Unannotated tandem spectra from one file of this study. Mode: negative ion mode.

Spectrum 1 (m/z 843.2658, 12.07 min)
(85.026,21) / (146.964,21) / (161.047,50) / (179.045,50) / (179.051,100)
(205.017,21) / (251.058,24) / (281.088,50) / (305.075,24) / (341.098,100)
(369.083,24) / (417.989,21) / (473.141,24) / (501.129,24)

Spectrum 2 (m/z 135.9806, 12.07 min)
(78.958,100)

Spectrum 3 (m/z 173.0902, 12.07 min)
(42.000,5) / (76.969,16) / (136.934,100) / (154.944,9)

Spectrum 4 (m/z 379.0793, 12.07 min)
(59.008,24) / (73.023,50) / (83.012,21) / (89.025,75) / (101.021,100)
(119.027,24) / (141.018,21) / (156.978,24) / (161.035,24) / (162.937,21)
(169.019,21) / (221.055,24) / (221.061,50) / (235.034,21) / (243.040,50)
(281.074,21)

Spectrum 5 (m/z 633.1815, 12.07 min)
(61.991,20) / (161.033,20) / (161.040,100) / (231.044,17) / (247.766,17)
(317.034,17) / (341.117,40) / (356.118,17) / (407.115,17) / (513.001,17)
(589.295,17)

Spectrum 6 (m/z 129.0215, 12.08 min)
(41.002,100) / (45.994,100) / (68.994,100) / (83.049,100) / (85.034,100)
(85.076,100) / (111.909,100)

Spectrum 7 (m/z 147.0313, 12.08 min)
(57.033,100) / (61.987,51) / (85.025,39) / (101.022,25) / (103.037,8)
(129.016,4)

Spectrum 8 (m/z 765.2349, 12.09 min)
(141.021,5) / (161.045,7) / (171.022,5) / (183.023,7) / (243.047,23)
(261.050,9) / (303.064,100) / (363.089,9) / (405.104,5) / (423.104,7)
(585.160,17)

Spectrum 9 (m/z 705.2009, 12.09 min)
(181.009,6) / (213.029,6) / (239.045,6) / (243.045,60) / (255.044,6)
(260.960,6) / (285.044,6) / (291.984,6) / (303.062,26) / (315.066,6)
(345.069,26) / (362.987,6) / (363.083,100) / (405.076,6) / (405.090,13)
(423.104,13) / (465.107,26) / (585.147,19)

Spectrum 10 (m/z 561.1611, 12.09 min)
(89.021,23) / (101.023,11) / (119.035,6) / (161.040,9) / (179.053,100)
(207.049,9) / (219.077,4) / (221.060,9) / (251.080,4) / (341.095,4)
(341.111,4)

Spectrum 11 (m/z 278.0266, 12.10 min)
(59.008,6) / (59.015,20) / (61.986,100) / (88.040,6) / (134.047,6)
(178.007,6) / (178.017,13)

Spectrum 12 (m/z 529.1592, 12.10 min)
(89.018,1) / (113.018,1) / (115.025,1) / (143.031,3) / (157.022,1)
(157.031,1) / (179.051,3) / (187.040,2) / (205.045,12) / (247.055,14)
(306.887,1) / (331.071,3) / (349.093,3) / (367.100,3) / (409.111,3)
(451.114,1) / (469.141,9) / (529.156,100)

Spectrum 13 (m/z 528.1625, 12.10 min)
(70.066,4) / (142.056,4) / (143.039,8) / (186.040,8) / (204.046,4)
(204.058,16) / (237.085,3) / (246.062,8) / (321.988,3) / (348.087,4)
(468.136,8) / (528.156,100)

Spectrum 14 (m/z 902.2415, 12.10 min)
(146.045,17) / (290.026,17) / (316.031,20) / (320.036,60) / (362.026,17)
(380.045,80) / (383.114,17) / (398.087,40) / (440.059,40) / (440.076,100)
(532.125,17) / (560.113,80)

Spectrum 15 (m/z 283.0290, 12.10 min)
(47.037,29) / (59.013,100) / (78.957,33) / (103.006,29) / (214.055,29)
(247.009,33)

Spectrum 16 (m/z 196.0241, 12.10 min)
(76.014,43) / (78.955,100) / (110.018,43) / (168.046,49)

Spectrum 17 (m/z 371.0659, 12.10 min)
(59.007,17) / (59.012,91) / (64.955,15) / (114.013,34) / (130.044,17)
(153.018,15) / (173.013,17) / (174.031,51) / (174.040,100) / (188.981,15)
(221.046,17) / (299.188,15)

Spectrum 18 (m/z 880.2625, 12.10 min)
(174.040,9) / (298.047,18) / (418.087,27) / (478.114,27) / (538.123,83)
(538.149,100)

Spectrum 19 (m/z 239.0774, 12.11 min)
(59.011,100) / (71.011,6) / (85.027,8) / (87.006,27) / (99.007,7)
(117.015,6) / (125.018,5) / (141.018,4) / (161.044,26) / (179.049,20)

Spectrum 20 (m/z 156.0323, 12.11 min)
(59.010,100) / (77.966,40)

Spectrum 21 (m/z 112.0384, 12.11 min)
(40.021,43) / (41.996,100) / (42.001,49)

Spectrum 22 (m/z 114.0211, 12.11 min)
(68.995,100) / (77.970,100)

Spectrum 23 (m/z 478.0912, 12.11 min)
(75.008,4) / (78.957,23) / (135.023,13) / (135.975,100)

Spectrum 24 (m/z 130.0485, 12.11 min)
(58.030,100) / (88.029,49) / (88.037,100)

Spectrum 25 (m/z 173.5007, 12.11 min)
(41.998,30) / (58.028,56) / (59.013,11) / (71.013,9) / (88.039,100)

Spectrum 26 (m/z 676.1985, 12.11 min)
(88.035,7) / (161.044,7) / (174.040,100) / (214.048,14) / (334.136,7)

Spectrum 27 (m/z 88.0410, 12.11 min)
(45.996,100)

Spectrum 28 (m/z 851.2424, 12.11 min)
(263.066,3) / (347.051,3) / (394.989,3) / (509.111,3) / (675.191,3)
(691.209,7) / (773.296,3) / (851.239,100)

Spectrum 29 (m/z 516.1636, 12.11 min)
(88.038,8) / (114.018,7) / (130.045,5) / (174.039,100)

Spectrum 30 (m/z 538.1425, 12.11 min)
(78.951,4) / (177.992,13) / (195.047,26) / (196.000,60) / (196.049,9)
(256.058,100)
